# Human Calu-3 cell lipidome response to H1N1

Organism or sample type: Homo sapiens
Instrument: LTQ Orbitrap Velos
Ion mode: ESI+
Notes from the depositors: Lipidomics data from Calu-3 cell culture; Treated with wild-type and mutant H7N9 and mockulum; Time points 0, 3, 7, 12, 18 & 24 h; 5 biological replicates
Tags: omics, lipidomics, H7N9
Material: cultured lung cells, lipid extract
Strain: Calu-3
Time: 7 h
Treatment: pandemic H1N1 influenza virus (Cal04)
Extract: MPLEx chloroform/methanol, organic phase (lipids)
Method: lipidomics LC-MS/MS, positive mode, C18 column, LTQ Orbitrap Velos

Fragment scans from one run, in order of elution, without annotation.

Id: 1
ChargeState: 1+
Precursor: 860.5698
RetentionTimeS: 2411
mass: [184.0705,185.0741,207.9947,240.0065,264.2638,468.3136,522.1248,773.5018]
ab: [100,11,6,5,18,4,4,21]

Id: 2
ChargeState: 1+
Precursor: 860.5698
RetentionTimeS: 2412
mass: [184.0434,536.5906,619.6720,674.8031,675.6105,698.6174,701.4950,726.4474,739.5420,773.5087,775.2343,798.8260,801.6073,824.4133,838.5350,842.5807,843.6584,844.5209]
ab: [32,45,18,14,74,39,34,21,12,75,17,19,16,25,17,100,37,15]

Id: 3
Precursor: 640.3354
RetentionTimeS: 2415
mass: [255.2199,275.1476,325.3733,403.2790,458.3047,481.5591,511.8390,553.4733,564.3141,576.8484,580.4005,583.3811,584.3399,616.6472,622.1603,622.9296,623.8521,631.2866]
ab: [17,16,23,19,19,19,25,33,26,24,58,36,78,22,44,100,89,69]

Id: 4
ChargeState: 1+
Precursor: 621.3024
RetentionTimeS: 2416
mass: [377.1576,509.2462,565.3116]
ab: [5,16,100]

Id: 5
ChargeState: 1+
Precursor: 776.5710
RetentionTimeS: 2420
mass: [184.0126,522.4679,546.7169,575.7138,591.5679,672.5829,711.8488,717.4919,758.6895,761.2032]
ab: [100,6,4,4,28,9,6,12,67,4]

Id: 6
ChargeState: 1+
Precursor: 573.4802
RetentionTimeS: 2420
mass: [91.0530,93.0688,95.0843,97.0999,105.0685,107.0841,109.0996,119.0839,121.0995,123.1150,133.0996,135.1150,137.1304,139.1100,147.1141,149.1305,153.1243,573.4748]
ab: [18,35,100,30,16,36,59,12,55,30,14,36,17,9,11,13,7,18]

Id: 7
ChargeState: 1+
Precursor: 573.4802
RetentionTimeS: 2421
mass: [135.0406,237.1811,263.2034,317.1899,319.2007,400.9534,419.1911,486.0516,488.1538,499.4013,513.3956,515.1151,529.3567,530.1147,537.0632,555.1775,556.3062,564.9693]
ab: [25,40,35,61,27,25,32,23,50,42,67,54,34,29,26,100,67,63]

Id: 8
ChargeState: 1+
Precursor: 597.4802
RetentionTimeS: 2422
mass: [147.1747,219.1332,221.1212,267.0699,269.1589,311.2541,313.3116,435.4993,512.1222,537.2411,553.1227,565.4791,579.4986,580.6144,587.8708]
ab: [7,10,4,10,5,100,91,4,5,9,7,8,34,5,5]

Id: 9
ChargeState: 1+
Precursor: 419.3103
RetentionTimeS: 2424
mass: [127.0735,149.0147,261.1462,275.0253,289.0646,293.1449]
ab: [38,7,6,100,7,23]

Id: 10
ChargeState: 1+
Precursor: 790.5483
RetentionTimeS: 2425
mass: [376.6683,436.2248,487.4561,591.4303,605.6467,649.5850,657.4648,692.4825,697.1389,705.8229,731.7163,732.4310,772.6454,773.4548,790.5465]
ab: [6,4,6,14,100,16,6,7,6,4,28,6,29,9,50]

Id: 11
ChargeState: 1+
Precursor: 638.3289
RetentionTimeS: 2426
mass: [309.2738,311.2351,312.3401,363.3089,451.2675,515.5075,517.4372,551.3575,579.2505,582.2515,583.2339,595.1435,596.6118,620.9385,621.6111,622.4251,623.7820,631.0321]
ab: [8,12,7,8,7,14,11,9,12,30,100,7,6,8,38,63,6,9]

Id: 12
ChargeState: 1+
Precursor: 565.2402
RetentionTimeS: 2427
mass: [335.1618,371.0713,505.1554,509.2029,535.2292,546.4938,547.4590,548.3821]
ab: [8,19,4,100,8,5,28,15]

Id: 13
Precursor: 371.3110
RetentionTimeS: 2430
mass: [128.9547,147.0473,195.0262,241.1758,259.0965,294.9904,311.0810,328.9457,353.1699,355.0130]
ab: [25,16,6,28,100,7,5,40,16,30]

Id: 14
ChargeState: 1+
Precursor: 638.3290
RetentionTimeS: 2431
mass: [337.0199,393.0801,394.0838,525.1727,526.1752,581.2332,582.2375]
ab: [5,7,5,9,29,14,100]

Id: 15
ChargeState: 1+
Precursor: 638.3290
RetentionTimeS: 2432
mass: [581.3201,582.2734,620.3956,621.3753]
ab: [16,100,6,32]

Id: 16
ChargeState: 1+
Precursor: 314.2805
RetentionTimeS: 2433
mass: [58.9160,61.0610,124.1619,187.0649,228.9363,232.1468,250.1537,251.1226,260.2298,268.1473,270.1379,271.2532,272.3250,273.2552,287.9801,296.1707,297.1047,298.1860]
ab: [12,12,10,17,17,12,10,18,11,25,10,23,20,11,17,60,100,12]

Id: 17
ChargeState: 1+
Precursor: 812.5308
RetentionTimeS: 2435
mass: [184.0507,207.9395,546.4838,594.3271,605.6327,627.5804,645.5465,671.6927,714.6063,725.5181,727.5403,753.4641,756.2719,767.0619,771.3999,785.1555,794.6426,795.4308]
ab: [23,86,11,12,84,100,10,10,70,91,16,31,72,8,9,11,44,10]

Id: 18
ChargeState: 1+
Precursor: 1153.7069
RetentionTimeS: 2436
mass: [233.2718,299.9455,422.8747,508.0943,683.8531,802.4683,831.4569,905.5524,927.6021,943.5737,1068.6556,1079.8737,1096.1335,1110.2468,1126.2832,1131.4073,1135.8743,1139.1017]
ab: [42,40,32,38,38,45,52,48,57,87,96,54,35,45,92,100,70,32]

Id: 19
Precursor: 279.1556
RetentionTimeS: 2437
mass: [137.1328,148.9989,163.1071,166.9492,204.9814,219.0732,261.1648,262.0812]
ab: [7,22,4,17,100,8,24,8]

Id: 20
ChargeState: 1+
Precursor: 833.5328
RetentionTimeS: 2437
mass: [181.1289,184.0706,185.0743,290.2362,298.0341,458.7098,504.7029,570.8059,608.7874,685.2703,692.6207,745.4632,746.4707,755.0597]
ab: [4,100,10,4,4,5,4,4,6,4,4,4,27,4]

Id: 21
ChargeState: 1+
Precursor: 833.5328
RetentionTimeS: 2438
mass: [355.0788,356.0392,453.1832,479.2825,503.1710,521.2313,525.3595,575.1785,648.5532,746.5981,748.5516,774.4590,791.1799,797.6989,798.5630,805.5502,815.6495,816.4359]
ab: [27,8,7,18,8,7,7,8,12,100,24,37,7,8,8,10,23,35]

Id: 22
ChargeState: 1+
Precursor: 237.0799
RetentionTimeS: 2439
mass: [116.9665,134.9768,195.0333,237.0801]
ab: [78,10,100,7]

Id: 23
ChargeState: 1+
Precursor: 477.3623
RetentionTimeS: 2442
mass: [213.0231,305.1792,315.2011,326.9619,360.0097,386.8385,391.3598,392.0314,394.7066,403.1668,417.2721,419.2215,432.4870,435.1047,441.3598,459.3581,460.3427,467.7260]
ab: [8,7,9,6,6,7,6,8,8,9,26,19,6,13,7,100,71,9]

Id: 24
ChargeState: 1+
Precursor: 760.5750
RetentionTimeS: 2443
mass: [184.0171,505.2723,522.3948,575.5637,619.7911,742.5549]
ab: [100,4,14,7,4,33]

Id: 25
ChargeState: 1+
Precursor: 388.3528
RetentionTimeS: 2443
mass: [105.0686,122.0948,388.3522]
ab: [29,56,100]

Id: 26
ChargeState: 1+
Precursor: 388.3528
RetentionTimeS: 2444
mass: [105.0361,122.0137,352.4351,371.0666,371.8744]
ab: [46,100,4,91,4]

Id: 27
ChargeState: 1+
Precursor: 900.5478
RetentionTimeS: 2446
mass: [91.9609,93.9044,112.0692,129.9304,135.0888,141.0615,184.0706,286.9860,335.1268,461.2025,605.7941,664.6293,672.1434,746.2071,758.9587,773.9365,815.4692]
ab: [6,5,5,6,7,6,100,15,6,11,5,6,7,6,7,6,19]

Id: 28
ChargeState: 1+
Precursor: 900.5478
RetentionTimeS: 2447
mass: [286.9683,532.2585,640.5208,715.6449,749.2272,780.7555,803.9882,813.7032,815.6049,840.8239,841.8118,857.7413,868.4421,881.8778,882.6091,883.5770,886.4087,893.7687]
ab: [14,17,22,31,11,15,14,12,100,28,25,16,11,19,65,32,14,12]

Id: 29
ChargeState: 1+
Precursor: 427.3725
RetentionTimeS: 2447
mass: [101.0585,111.0426,129.0530,147.0630,269.2074]
ab: [46,100,68,7,6]

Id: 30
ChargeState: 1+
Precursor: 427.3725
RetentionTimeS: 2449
mass: [111.0771,128.9679,269.1612,287.1776,409.2467]
ab: [5,13,100,29,9]

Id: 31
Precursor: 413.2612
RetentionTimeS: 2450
mass: [129.1169,255.2650,269.1579,273.1400,287.2704,301.1591,321.3854,339.1516,353.1640,355.2148,377.3722,395.3009,396.4033]
ab: [6,19,22,10,6,30,13,5,7,6,7,100,12]

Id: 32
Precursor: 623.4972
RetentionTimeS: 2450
mass: [95.0843,119.0840,121.0995,184.0706,185.0741,272.2059,273.2077,279.1116,336.1757,337.1778,337.2688,434.1507,435.1531,510.1834,511.1833,623.4968]
ab: [5,5,4,100,18,4,5,5,5,5,18,5,5,9,12,31]

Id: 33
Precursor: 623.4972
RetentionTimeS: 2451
mass: [183.9969,269.1985,272.2220,336.2876,337.3018,339.2955,434.1735,435.2032,510.3002,511.2821,563.3242,565.3600,566.3116,567.2749,579.3572,605.5572,614.5714]
ab: [20,7,5,6,100,6,5,4,5,17,5,5,23,80,6,17,6]

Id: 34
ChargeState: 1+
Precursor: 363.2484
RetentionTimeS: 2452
mass: [95.0846,109.0996,133.0840,149.0213,149.1324,210.0761,222.9745,231.9156,232.9990,251.0421,312.3280,322.8481]
ab: [10,9,8,100,6,7,7,8,7,8,6,27]

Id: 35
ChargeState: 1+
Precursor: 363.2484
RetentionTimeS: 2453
mass: [148.9464,247.0814,265.1316,302.9779,317.2521,345.3350,346.3000]
ab: [18,100,27,5,6,30,6]

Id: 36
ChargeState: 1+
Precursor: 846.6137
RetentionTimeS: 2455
mass: [183.9636,490.5995,502.7679,524.0234,590.6024,628.4836,661.7144,662.7103,668.5181,759.4973,761.0049,761.7419,786.8617,787.5031,790.3984,810.8221,828.6122,837.5402]
ab: [15,7,6,7,7,7,100,7,6,14,13,16,10,87,6,8,68,30]

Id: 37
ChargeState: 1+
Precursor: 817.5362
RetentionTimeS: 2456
mass: [120.9645,129.9322,184.0706,185.0746,217.0390,226.0440,233.0855,235.8658,276.1859,327.1713,383.8429,426.8323,459.2408,470.9305,472.9528,479.2121,541.5860,544.9746]
ab: [9,7,100,12,6,6,6,7,6,6,6,7,13,6,8,13,7,7]

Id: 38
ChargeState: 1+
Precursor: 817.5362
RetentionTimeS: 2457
mass: [184.0938,433.3325,457.2311,459.3745,479.2701,481.3159,505.2855,507.3422,513.4320,515.2774,632.6281,688.1992,719.5720,732.6992,771.5748,774.3931,781.3448,799.5920]
ab: [17,23,14,23,45,29,49,35,11,11,21,28,12,15,14,11,13,100]

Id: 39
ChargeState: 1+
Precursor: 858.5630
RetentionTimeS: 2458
mass: [184.0344,399.3443,521.4304,596.3408,673.4702,717.5604,770.5549,771.5996,772.8511,773.6528,798.5015,799.6382,814.0759,815.8983,840.0702,840.7109,841.7355,850.3994]
ab: [62,9,9,14,27,10,16,39,16,22,13,11,15,14,19,100,12,11]

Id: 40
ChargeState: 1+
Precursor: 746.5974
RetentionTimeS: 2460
mass: [183.9558,364.3615,547.3054,605.5967,686.4946,728.6127,729.4702]
ab: [100,5,6,22,4,17,12]

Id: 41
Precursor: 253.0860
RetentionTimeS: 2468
mass: [151.0484,169.0282,179.1178,191.1154,192.9692,195.0060,207.2131,211.0083,217.2040,235.1457]
ab: [5,6,5,4,37,100,8,65,14,76]

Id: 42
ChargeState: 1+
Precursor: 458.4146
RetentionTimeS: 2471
mass: [156.1360,174.1465,325.3058,440.4041,458.4141]
ab: [7,38,100,5,75]

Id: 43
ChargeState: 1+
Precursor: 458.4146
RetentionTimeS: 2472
mass: [174.1406,325.2676,326.2498,440.3340,441.3133]
ab: [12,100,4,6,6]

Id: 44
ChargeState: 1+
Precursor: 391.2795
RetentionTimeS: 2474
mass: [113.1022,148.9327,166.9321,260.9999,279.0952,373.2484]
ab: [27,82,17,22,100,4]

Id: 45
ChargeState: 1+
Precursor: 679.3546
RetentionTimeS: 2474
mass: [133.0843,184.0708,185.0750,186.0754,214.8510,342.6799,409.9799,493.5361,501.4538,530.9105,629.3063]
ab: [7,100,19,14,5,5,4,5,5,5,4]

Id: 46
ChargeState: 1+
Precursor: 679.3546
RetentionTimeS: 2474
mass: [184.0609,184.9928,186.0123,441.1934,480.1604,505.5198,537.3648,561.4375,593.5150,594.3384,619.3450,620.8315,623.5770,644.5296,660.8657,661.6141,662.4188,669.9442]
ab: [23,15,13,10,7,11,7,8,24,12,31,28,7,8,33,78,100,10]

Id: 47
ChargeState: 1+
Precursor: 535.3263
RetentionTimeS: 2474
mass: [367.1411,423.2027,479.2639]
ab: [10,100,25]

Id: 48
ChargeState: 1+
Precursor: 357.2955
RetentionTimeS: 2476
mass: [115.0374,227.9223,237.9185,267.9638,268.9916,270.9721,285.0062,286.0049,287.0027,288.0022,316.8537,317.8569,326.8488]
ab: [32,16,4,35,8,4,18,9,77,9,100,4,21]

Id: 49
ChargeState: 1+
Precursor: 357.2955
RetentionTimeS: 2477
mass: [113.0877,115.0108,132.9709,227.1776,245.1152,269.1089,297.0549,339.3022,340.2159]
ab: [8,22,12,18,100,8,4,28,11]

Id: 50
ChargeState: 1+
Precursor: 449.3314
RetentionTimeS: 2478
mass: [167.1639,255.1967,336.9791,341.0468,346.9064,357.2334,363.7824,375.1354,377.3312,389.2049,391.2872,393.0685,403.3321,407.9590,413.4500,417.1847,431.4090,432.3525]
ab: [5,9,8,8,9,5,8,6,5,47,12,90,7,7,6,5,100,21]

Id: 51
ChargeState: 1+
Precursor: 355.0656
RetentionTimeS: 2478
mass: [103.0740,266.9955,268.9743,285.0057,355.0650]
ab: [9,16,5,100,94]

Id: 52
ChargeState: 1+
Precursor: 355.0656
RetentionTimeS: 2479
mass: [103.1008,113.0714,175.1662,176.1937,255.2112,266.9805,268.0721,273.1294,285.1254,295.0892,296.3357,299.3564,310.8898,336.2727,337.2223,338.3289,339.0528]
ab: [17,5,13,4,8,100,7,5,5,7,7,5,7,4,29,7,8]

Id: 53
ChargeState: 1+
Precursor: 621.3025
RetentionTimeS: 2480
mass: [147.1148,159.0782,193.0385,213.1606,215.1400,223.0487,241.1920,243.1711,244.9943,271.2020,279.1107,335.1727,377.0866,433.1484,453.1166,509.1779,565.2413,621.3017]
ab: [3,4,3,3,10,10,2,4,2,20,15,12,5,25,12,26,4,100]

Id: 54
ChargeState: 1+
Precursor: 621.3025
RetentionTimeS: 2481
mass: [215.0844,241.1270,271.1571,279.0614,335.1582,433.1739,453.1291,509.2013,565.2714]
ab: [4,7,12,4,17,12,4,38,100]

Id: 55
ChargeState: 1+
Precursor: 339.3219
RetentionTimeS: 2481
mass: [95.0844,97.1000,109.0998,111.1154,121.0995,123.1152,125.1306,137.1306,151.1459,249.2543,267.2645]
ab: [100,58,75,33,4,48,6,27,9,14,45]

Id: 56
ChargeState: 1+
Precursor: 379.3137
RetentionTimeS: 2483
mass: [153.0743,207.1763,209.0501,237.2380,267.2521,283.1835,291.2478,319.0179,321.0840,323.2141,333.3950,337.1918,343.2729,361.2559,362.2016,370.8161]
ab: [4,4,7,5,5,4,8,8,11,5,10,7,11,100,8,21]

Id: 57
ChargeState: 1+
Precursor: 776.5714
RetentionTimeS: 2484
mass: [184.0325,184.8845,522.6403,591.5747,652.7333,717.5135,758.7179,759.5673]
ab: [58,7,4,12,4,5,100,8]

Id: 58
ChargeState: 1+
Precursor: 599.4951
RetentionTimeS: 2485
mass: [91.0530,93.0686,95.0843,97.0999,105.0684,107.0841,109.0996,119.0840,121.0995,123.1152,133.0991,135.1149,137.1308,147.1147,149.1304,161.1301,175.1452,599.4921]
ab: [20,37,100,13,13,36,51,17,45,31,21,30,12,12,14,16,10,13]

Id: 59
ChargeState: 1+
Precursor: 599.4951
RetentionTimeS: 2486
mass: [161.0530,177.1628,263.2150,317.3684,319.1757,321.3468,513.8587,525.5785,539.2767,540.7446,541.3844,543.3137,563.3772,567.2371,581.3083,582.4512,590.7639,591.4110]
ab: [13,11,42,20,38,12,20,19,51,13,22,21,14,12,100,46,30,12]

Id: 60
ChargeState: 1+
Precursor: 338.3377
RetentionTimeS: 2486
mass: [163.1096,191.1532,212.1241,254.2436,278.2759,303.2278,320.2773,321.2789]
ab: [5,4,4,6,5,48,8,100]

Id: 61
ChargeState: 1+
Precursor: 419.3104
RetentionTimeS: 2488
mass: [85.0826,127.0769,148.9436,275.0443,293.1559]
ab: [5,30,15,100,14]

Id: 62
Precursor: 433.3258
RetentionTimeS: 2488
mass: [98.9830,149.0216,208.9501,210.9470,320.9140]
ab: [100,4,19,28,5]

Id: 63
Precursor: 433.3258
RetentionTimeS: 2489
mass: [127.0568,141.1074,208.9652,210.8941,275.1233,289.0746,293.1195,307.1158,318.8638,320.8629,321.8835,322.9195,416.3235]
ab: [10,8,7,8,10,7,14,9,11,100,4,74,5]

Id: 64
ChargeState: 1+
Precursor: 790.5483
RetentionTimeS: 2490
mass: [184.0425,591.5137,605.6496,702.2955,731.5049,747.4941,771.5452,772.6198,773.3711,782.0311]
ab: [26,12,100,4,15,5,4,10,10,7]

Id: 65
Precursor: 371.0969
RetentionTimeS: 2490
mass: [116.9665,195.0333,266.9955,268.9459,285.0059,310.9923,329.0030,355.0651]
ab: [18,100,5,7,33,7,6,25]

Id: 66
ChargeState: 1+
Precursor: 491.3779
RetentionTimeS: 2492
mass: [257.1511,267.3093,269.2890,270.2760,381.1932,392.4103,403.2054,405.9943,431.2280,433.0541,435.4031,447.1646,455.1654,473.4117,474.3806,475.3123,481.8196,483.1525]
ab: [5,6,5,16,5,5,10,12,19,23,11,9,11,100,43,7,11,17]

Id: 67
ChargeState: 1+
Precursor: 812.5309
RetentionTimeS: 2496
mass: [184.0828,207.9713,454.2899,541.3784,584.3660,594.3989,605.6945,627.6470,685.9341,714.5182,715.1606,725.5063,727.5802,753.5709,756.4628,794.0306,794.6504,795.5176]
ab: [12,83,11,6,9,7,100,69,7,35,7,87,7,47,26,10,30,12]

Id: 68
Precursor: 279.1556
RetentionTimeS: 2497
mass: [95.0841,121.0995,123.1144,135.1150,149.0212,201.0441,223.0496,261.1756,261.2177]
ab: [12,10,12,11,100,9,15,10,26]

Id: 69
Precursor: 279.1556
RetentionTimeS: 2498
mass: [148.9962,167.0579,205.0619,207.1412,223.2032,251.1624,261.1823,262.1438]
ab: [27,11,100,5,5,6,45,5]

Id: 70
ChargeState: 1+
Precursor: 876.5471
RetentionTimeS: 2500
mass: [287.0635,459.3675,683.3630,691.7480,765.5896,785.3945,789.5441,791.4302,805.4547,813.4695,817.6345,832.5875,833.6062,853.3268,858.1367,858.8174,859.5602,860.8040]
ab: [11,12,13,48,9,14,34,51,10,18,100,22,12,20,22,38,25,14]

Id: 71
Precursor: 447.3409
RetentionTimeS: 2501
mass: [141.1073,149.0113,255.2287,271.2733,289.1474,294.3359,295.9012,307.1479,333.3633,355.4083,371.3208,387.3104,391.2098,403.4581,411.2130,429.2865,430.3658,431.1772]
ab: [36,13,10,18,93,7,7,28,7,8,7,16,46,14,9,100,39,55]

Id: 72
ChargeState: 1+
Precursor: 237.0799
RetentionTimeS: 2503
mass: [116.9665,134.9767,195.0332,237.0800]
ab: [80,10,100,7]

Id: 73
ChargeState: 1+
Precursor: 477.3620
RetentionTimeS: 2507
mass: [177.1259,183.9718,195.1078,282.9127,295.3226,356.0010,365.1938,413.9988,417.3004,419.2269,432.9055,435.3359,441.8441,449.9054,459.3995,460.3278,467.9745,468.9016]
ab: [11,11,8,8,12,8,14,11,41,21,12,18,11,22,99,100,8,22]

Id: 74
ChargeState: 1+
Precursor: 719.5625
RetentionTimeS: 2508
mass: [183.9835,184.9754,674.9642,701.5383,702.5023]
ab: [100,5,5,90,28]
